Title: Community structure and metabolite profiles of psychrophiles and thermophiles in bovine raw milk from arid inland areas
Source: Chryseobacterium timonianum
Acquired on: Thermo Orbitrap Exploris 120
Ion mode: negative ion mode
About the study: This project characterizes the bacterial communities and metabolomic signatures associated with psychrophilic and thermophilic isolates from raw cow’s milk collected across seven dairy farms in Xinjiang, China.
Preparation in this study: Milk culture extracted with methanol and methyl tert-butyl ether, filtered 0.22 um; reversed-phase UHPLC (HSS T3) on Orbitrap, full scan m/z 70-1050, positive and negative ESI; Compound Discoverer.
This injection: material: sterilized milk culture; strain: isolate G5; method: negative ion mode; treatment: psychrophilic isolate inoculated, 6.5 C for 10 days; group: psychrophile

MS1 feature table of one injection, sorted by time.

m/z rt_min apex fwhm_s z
549.2152 5.72 2.5e4 2 -
138.9709 5.72 2.4e4 9 -
237.9167 5.72 2.3e4 6 -
467.3172 5.72 2.3e4 3 -
159.0301 5.72 2.3e4 3 -
728.6416 5.72 2.2e4 5 -
370.2443 5.72 2.2e4 6 -
116.9214 5.72 2.0e4 6 -
651.3768 5.73 1.4e5 2 1
503.0552 5.73 3.9e4 15 -
865.2669 5.73 3.5e4 2 -
183.0117 5.73 3.0e4 3 -
814.5611 5.73 2.3e4 8 -
669.4512 5.73 2.0e4 3 -
399.2757 5.73 2.0e4 6 -
465.1030 5.73 7.0e4 3 -
337.2388 5.73 5.6e4 3 -
394.1751 5.73 4.1e4 3 -
385.1399 5.73 4.1e4 3 -
507.3542 5.73 3.6e4 4 -
745.2428 5.73 3.3e4 3 -
475.1143 5.73 3.0e4 3 -
808.3022 5.73 2.9e4 2 -
330.9191 5.73 2.4e4 5 -
257.8194 5.73 2.2e4 6 -
736.4398 5.73 2.2e4 2 -
531.1186 5.74 4.6e4 5 -
827.1631 5.74 3.9e4 5 -
543.2892 5.74 2.6e4 6 -
274.8816 5.74 2.0e4 5 -
158.0824 5.74 1.9e4 3 -
562.0252 5.74 1.9e4 2 -
653.2716 5.74 1.1e5 2 1
619.3710 5.74 5.4e4 2 -
641.3534 5.74 4.7e4 1 -
833.2623 5.74 3.6e4 2 -
433.0970 5.74 2.8e4 2 -
142.0511 5.74 2.3e4 3 -
316.7792 5.74 2.2e4 2 -
755.2848 5.75 1.7e5 2 1
773.2953 5.75 1.6e5 2 1
713.2372 5.75 6.7e4 2 -
378.1570 5.75 3.4e4 2 -
351.1378 5.75 3.2e4 2 -
194.8558 5.75 3.0e4 7 -
239.0774 5.75 2.9e4 2 -
112.9881 5.75 2.5e4 12 -
361.1666 5.75 2.5e4 2 -
200.8590 5.75 2.2e4 2 -
213.9637 5.75 1.9e4 2 -
288.0445 5.75 2.7e4 4 -
497.1519 5.76 9.4e4 2 -
311.2231 5.76 5.9e4 8 -
345.2647 5.76 4.8e4 6 -
121.9998 5.76 3.3e4 9 -
564.3450 5.76 1.8e4 3 -
799.3658 5.76 1.6e5 2 1
327.1640 5.76 8.1e4 3 -
859.3314 5.76 4.6e4 2 1
181.0719 5.76 3.2e4 6 -
731.5434 5.76 2.9e4 12 -
465.2141 5.76 2.7e4 2 -
166.0511 5.76 2.3e4 3 -
562.3084 5.76 2.2e4 2 -
255.8227 5.76 1.9e4 2 -
877.3427 5.77 5.2e4 3 1
193.0871 5.77 4.7e4 2 -
551.3811 5.77 2.9e4 3 -
371.1560 5.77 2.7e4 4 -
437.2216 5.77 1.0e5 2 -
465.0566 5.77 6.3e4 30 -
531.2971 5.77 4.5e4 2 -
778.5610 5.77 2.7e4 12 -
455.1857 5.77 2.7e4 2 -
526.1156 5.78 5.1e4 27 -
255.1967 5.78 4.6e4 5 -
405.3040 5.78 2.8e4 4 -
573.3078 5.78 2.6e4 2 -
521.1525 5.78 2.5e4 1 -
821.5647 5.78 2.4e4 2 -
257.0696 5.78 2.3e4 11 -
875.6732 5.78 2.2e4 3 -
194.0824 5.78 2.2e4 2 -
823.3661 5.78 8.4e4 2 1
772.4800 5.78 4.0e4 1 -
639.0014 5.78 3.0e4 6 -
603.0719 5.78 2.7e4 2 -
137.9868 5.78 2.6e4 20 -
457.0248 5.79 1.2e5 25 1
539.0755 5.79 1.0e5 64 -
796.4791 5.79 6.5e4 1 1
325.1576 5.79 3.0e4 2 -
112.0518 5.79 2.7e4 5 -
360.2756 5.79 2.7e4 3 -
464.0741 5.79 2.4e4 4 -
125.0246 5.79 2.0e4 4 -
300.9991 5.79 1.7e4 4 -
700.4391 5.79 1.3e5 2 1
409.2352 5.79 1.3e5 4 1
525.1162 5.79 1.2e5 32 -
